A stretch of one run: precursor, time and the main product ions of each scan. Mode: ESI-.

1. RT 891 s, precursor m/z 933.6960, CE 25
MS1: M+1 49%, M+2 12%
125.848 / 61
217.788 / 72
281.249 / 100
332.870 / 57
433.162 / 57
508.689 / 59

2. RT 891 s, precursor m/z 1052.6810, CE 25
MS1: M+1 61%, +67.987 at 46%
112.985 / 100
180.973 / 7

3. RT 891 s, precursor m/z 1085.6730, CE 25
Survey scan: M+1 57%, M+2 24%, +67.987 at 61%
102.956 / 7
146.961 / 6
174.956 / 100
176.107 / 5
215.147 / 9
242.945 / 14
281.249 / 24
327.235 / 14
384.819 / 5
410.287 / 5
887.956 / 5

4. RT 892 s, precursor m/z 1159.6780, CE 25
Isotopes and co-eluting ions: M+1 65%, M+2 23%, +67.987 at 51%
112.985 / 100
180.972 / 26
217.793 / 9
246.728 / 6
248.961 / 27
293.243 / 6
360.003 / 7
375.355 / 5
474.332 / 7
765.106 / 6
874.996 / 7

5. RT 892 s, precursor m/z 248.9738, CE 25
112.985 / 100
248.974 / 76

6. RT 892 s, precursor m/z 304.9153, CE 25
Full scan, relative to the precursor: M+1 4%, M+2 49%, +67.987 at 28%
146.961 / 16
174.956 / 100
304.914 / 3

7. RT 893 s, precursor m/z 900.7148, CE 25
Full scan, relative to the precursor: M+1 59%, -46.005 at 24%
112.985 / 59
119.034 / 27
215.266 / 42
279.233 / 40
281.250 / 32
285.249 / 27
307.266 / 100
363.327 / 28
840.689 / 74
854.720 / 28

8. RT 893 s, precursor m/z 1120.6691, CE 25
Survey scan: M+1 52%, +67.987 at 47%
112.985 / 100
150.863 / 4
151.944 / 4
180.973 / 8
248.963 / 7
292.876 / 4
336.737 / 4
364.217 / 5
612.412 / 4
882.213 / 4
905.706 / 4

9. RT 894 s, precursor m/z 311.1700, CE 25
146.961 / 10
174.956 / 100
242.944 / 3
311.169 / 17

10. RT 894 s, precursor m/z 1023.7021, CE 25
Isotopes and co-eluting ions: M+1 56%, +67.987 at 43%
112.985 / 100
180.973 / 9
281.252 / 3
827.705 / 10

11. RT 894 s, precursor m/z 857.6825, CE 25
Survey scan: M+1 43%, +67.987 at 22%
78.958 / 7
112.985 / 4
168.043 / 17
224.070 / 5
253.218 / 15
254.222 / 8
281.250 / 100
281.326 / 4
282.253 / 55
367.358 / 26
368.363 / 23
395.387 / 6
797.660 / 62
857.681 / 24

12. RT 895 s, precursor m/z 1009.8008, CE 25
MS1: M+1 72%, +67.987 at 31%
89.884 / 10
98.060 / 10
112.985 / 49
135.900 / 11
168.043 / 27
169.120 / 11
281.251 / 89
301.946 / 22
387.852 / 11
584.044 / 14
667.519 / 77
913.264 / 15
949.775 / 100

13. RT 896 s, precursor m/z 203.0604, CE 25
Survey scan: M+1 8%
114.938 / 9
118.966 / 9
156.999 / 7
158.997 / 5
160.892 / 4
161.013 / 100
203.060 / 25

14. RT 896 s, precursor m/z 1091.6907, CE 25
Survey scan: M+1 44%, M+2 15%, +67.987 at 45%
112.985 / 100
140.011 / 6
149.918 / 6
177.229 / 5
180.972 / 11
219.041 / 5
220.814 / 6
248.961 / 15
418.785 / 6
598.910 / 6
644.776 / 6
674.221 / 8
710.007 / 7

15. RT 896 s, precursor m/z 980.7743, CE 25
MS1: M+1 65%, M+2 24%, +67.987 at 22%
112.985 / 18
217.797 / 7
253.217 / 43
279.237 / 24
281.250 / 100
281.283 / 9
283.266 / 23
980.780 / 37

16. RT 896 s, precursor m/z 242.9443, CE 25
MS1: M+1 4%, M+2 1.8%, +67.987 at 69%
146.961 / 26
174.956 / 100

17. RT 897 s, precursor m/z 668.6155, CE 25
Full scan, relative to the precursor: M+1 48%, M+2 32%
110.511 / 37
122.678 / 44
213.457 / 70
213.480 / 100
301.954 / 48

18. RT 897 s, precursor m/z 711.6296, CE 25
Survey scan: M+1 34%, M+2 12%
90.979 / 70
116.899 / 79
196.130 / 89
300.278 / 100
369.986 / 92
384.965 / 86

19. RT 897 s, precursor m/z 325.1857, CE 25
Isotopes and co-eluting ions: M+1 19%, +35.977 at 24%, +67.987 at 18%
104.953 / 6
126.904 / 2
135.887 / 2
144.903 / 3
146.961 / 5
174.956 / 4
189.008 / 27
214.149 / 5
262.774 / 2
294.692 / 2
325.185 / 100

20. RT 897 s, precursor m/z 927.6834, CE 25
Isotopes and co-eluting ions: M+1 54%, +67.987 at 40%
88.049 / 7
112.985 / 100
161.026 / 6
309.915 / 6
313.872 / 8
419.021 / 8
867.707 / 10
893.489 / 7
899.772 / 8

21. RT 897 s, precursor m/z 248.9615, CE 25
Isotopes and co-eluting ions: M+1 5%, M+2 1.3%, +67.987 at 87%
112.985 / 100
180.910 / 5

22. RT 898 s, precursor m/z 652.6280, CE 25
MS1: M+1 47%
143.658 / 84
195.465 / 87
217.641 / 77
359.607 / 100
536.158 / 99

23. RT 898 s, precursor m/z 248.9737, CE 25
112.985 / 100
180.910 / 3
248.974 / 68

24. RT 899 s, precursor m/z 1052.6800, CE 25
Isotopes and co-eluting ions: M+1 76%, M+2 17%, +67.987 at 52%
112.985 / 100
174.955 / 8
180.972 / 8
494.853 / 6
753.184 / 6

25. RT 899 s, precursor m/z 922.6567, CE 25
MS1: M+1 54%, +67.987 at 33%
157.868 / 6
158.859 / 6
257.878 / 6
281.250 / 100
393.377 / 31
492.193 / 6
854.669 / 26

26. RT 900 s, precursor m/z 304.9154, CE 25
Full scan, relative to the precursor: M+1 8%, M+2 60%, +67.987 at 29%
146.961 / 17
174.956 / 100
304.915 / 3

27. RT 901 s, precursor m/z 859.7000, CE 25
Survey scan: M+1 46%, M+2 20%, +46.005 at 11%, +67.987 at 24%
78.958 / 4
168.043 / 20
281.251 / 4
401.314 / 3
799.674 / 100

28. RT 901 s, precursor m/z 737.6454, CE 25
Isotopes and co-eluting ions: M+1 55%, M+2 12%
85.074 / 100
222.170 / 84
246.104 / 81
307.092 / 90
353.223 / 84

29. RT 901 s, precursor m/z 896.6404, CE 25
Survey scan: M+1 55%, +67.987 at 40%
213.962 / 5
281.250 / 100
367.360 / 30
564.406 / 5
828.490 / 3
828.653 / 32

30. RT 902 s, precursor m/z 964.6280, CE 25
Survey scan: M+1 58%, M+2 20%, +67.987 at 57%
112.985 / 9
205.214 / 5
281.250 / 100
301.948 / 14
367.359 / 28
419.466 / 7
632.435 / 7
828.650 / 55

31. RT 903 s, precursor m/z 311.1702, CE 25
146.961 / 9
174.956 / 100
242.944 / 3
311.169 / 19

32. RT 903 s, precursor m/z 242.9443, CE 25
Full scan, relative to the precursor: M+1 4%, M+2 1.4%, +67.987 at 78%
146.961 / 25
174.956 / 100

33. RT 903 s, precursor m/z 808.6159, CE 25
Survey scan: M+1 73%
100.933 / 13
115.920 / 100
129.070 / 6
144.995 / 5
158.975 / 67
211.004 / 5
216.196 / 7
216.217 / 11
239.749 / 6
373.886 / 6
770.525 / 6

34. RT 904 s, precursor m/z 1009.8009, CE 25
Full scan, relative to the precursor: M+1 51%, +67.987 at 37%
110.043 / 17
112.985 / 48
168.044 / 28
217.796 / 16
281.251 / 47
494.701 / 21
667.522 / 56
669.539 / 18
755.342 / 21
949.780 / 100

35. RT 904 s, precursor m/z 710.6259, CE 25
95.888 / 46
99.653 / 44
99.787 / 45
213.484 / 100

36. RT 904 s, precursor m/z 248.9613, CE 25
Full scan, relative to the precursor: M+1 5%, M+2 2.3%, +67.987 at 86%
112.985 / 100

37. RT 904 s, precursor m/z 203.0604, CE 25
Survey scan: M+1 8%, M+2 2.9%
114.938 / 7
118.966 / 8
156.999 / 5
158.997 / 4
160.892 / 4
161.013 / 100
203.060 / 25

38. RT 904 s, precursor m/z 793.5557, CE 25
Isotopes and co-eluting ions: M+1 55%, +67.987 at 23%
87.924 / 29
103.919 / 83
141.959 / 16
159.934 / 18
185.949 / 27
218.905 / 15
319.108 / 16
404.407 / 16
489.884 / 18
509.320 / 44
560.396 / 18
564.727 / 17
747.553 / 84
793.548 / 100

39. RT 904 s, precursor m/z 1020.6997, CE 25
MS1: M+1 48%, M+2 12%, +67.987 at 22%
112.985 / 100
143.916 / 4
180.973 / 8
213.992 / 8
214.014 / 7
394.688 / 4
560.887 / 5
640.091 / 4
666.555 / 4

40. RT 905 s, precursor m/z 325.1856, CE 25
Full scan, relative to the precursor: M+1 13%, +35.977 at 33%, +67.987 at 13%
101.961 / 2
104.953 / 3
146.960 / 3
174.959 / 3
189.008 / 28
301.947 / 6
305.712 / 3
325.185 / 100

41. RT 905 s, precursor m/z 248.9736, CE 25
112.985 / 100
248.974 / 85

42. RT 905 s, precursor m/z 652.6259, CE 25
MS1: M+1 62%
141.071 / 89
396.402 / 90
519.448 / 88
519.534 / 100

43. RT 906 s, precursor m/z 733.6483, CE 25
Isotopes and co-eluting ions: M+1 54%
82.953 / 35
84.008 / 100
162.839 / 12
179.856 / 11
442.102 / 13
648.628 / 19

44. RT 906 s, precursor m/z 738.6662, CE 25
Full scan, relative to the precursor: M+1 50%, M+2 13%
89.024 / 100

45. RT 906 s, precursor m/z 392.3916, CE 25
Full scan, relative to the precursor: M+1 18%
189.009 / 3
291.719 / 2
301.901 / 4
304.272 / 2
356.851 / 2
392.391 / 100

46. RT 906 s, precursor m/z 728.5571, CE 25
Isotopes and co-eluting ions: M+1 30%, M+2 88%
78.918 / 100
81.966 / 6
281.250 / 50
306.161 / 8
309.283 / 7
558.193 / 9
728.563 / 9

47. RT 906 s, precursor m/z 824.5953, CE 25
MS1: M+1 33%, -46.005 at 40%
79.088 / 15
146.961 / 52
174.956 / 100
215.898 / 14
216.764 / 23

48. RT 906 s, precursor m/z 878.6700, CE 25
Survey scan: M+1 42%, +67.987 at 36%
96.067 / 7
210.227 / 8
303.234 / 100
395.392 / 33
878.672 / 14

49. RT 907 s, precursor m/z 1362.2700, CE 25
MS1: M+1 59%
111.058 / 98
114.898 / 83
231.075 / 99
627.870 / 100
896.842 / 96
1020.284 / 83
1022.715 / 95

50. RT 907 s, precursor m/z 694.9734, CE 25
237.223 / 10
263.239 / 10
349.351 / 7
366.377 / 4
367.362 / 6
392.392 / 26
408.387 / 6
616.608 / 5
618.627 / 7
619.637 / 3
648.632 / 100
649.634 / 31

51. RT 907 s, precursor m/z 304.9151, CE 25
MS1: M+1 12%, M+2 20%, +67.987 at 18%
146.961 / 17
174.956 / 100
304.916 / 4

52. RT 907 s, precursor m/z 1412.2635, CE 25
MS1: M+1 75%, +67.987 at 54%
92.947 / 11
93.043 / 12
107.988 / 13
112.985 / 100
119.047 / 13
244.851 / 13
486.404 / 14
1362.001 / 14

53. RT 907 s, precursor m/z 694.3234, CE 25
237.224 / 7
263.239 / 7
349.351 / 4
366.377 / 7
367.359 / 4
392.392 / 17
618.625 / 6
648.633 / 100

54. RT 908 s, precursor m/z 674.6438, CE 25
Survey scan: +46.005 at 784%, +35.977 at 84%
237.223 / 12
263.239 / 10
265.255 / 9
301.901 / 10
375.368 / 8
390.377 / 14
392.395 / 10
418.408 / 33
612.278 / 6
628.608 / 8
642.621 / 11
644.635 / 13
674.648 / 100

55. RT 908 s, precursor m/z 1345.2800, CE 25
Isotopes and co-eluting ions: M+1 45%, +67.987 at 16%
363.775 / 5
392.393 / 7
408.383 / 5
500.948 / 5
648.634 / 91
649.635 / 100
1119.831 / 5

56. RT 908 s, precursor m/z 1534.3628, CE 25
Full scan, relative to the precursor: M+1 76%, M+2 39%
89.654 / 58
130.187 / 55
152.299 / 55
345.315 / 49
420.037 / 66
748.466 / 67
770.717 / 67
838.722 / 100

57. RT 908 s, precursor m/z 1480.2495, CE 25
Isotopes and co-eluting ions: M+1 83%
112.985 / 100
141.835 / 14
163.020 / 16
179.785 / 20
232.084 / 16
281.250 / 28
283.181 / 16
355.875 / 16
467.932 / 18
1415.074 / 19

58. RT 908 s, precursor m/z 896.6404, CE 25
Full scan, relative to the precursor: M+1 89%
84.988 / 3
169.866 / 3
253.218 / 4
281.249 / 100
367.360 / 31
564.412 / 4
601.271 / 4
828.658 / 33

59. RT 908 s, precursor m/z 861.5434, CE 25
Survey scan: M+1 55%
127.968 / 15
221.975 / 14
747.542 / 17
793.555 / 29
801.686 / 100

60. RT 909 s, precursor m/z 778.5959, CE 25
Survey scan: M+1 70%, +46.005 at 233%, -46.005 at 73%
126.904 / 100
128.960 / 18
129.055 / 27
255.234 / 33
585.992 / 12
732.587 / 32
778.594 / 24

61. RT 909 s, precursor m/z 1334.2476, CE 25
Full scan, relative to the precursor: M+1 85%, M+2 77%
301.953 / 100
426.654 / 52
466.038 / 58
536.745 / 51
684.606 / 80

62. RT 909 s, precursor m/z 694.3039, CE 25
215.085 / 5
237.222 / 8
263.239 / 7
349.351 / 5
366.378 / 7
367.358 / 5
392.391 / 20
616.603 / 3
618.620 / 7
648.633 / 100

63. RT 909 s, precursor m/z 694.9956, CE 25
237.223 / 6
263.241 / 7
301.904 / 4
349.349 / 7
366.377 / 5
367.360 / 7
392.391 / 23
408.387 / 4
616.604 / 3
618.622 / 6
648.633 / 100
649.635 / 29

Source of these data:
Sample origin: Homo sapiens
Instrument: ABI Sciex 6600 TripleTOF
Preparation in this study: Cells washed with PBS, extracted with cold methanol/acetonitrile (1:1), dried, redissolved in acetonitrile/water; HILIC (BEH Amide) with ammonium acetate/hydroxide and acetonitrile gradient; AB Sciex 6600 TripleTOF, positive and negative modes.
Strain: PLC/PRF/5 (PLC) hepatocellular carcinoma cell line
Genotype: circLARP2 knockout
Material: Cultured cells
Sample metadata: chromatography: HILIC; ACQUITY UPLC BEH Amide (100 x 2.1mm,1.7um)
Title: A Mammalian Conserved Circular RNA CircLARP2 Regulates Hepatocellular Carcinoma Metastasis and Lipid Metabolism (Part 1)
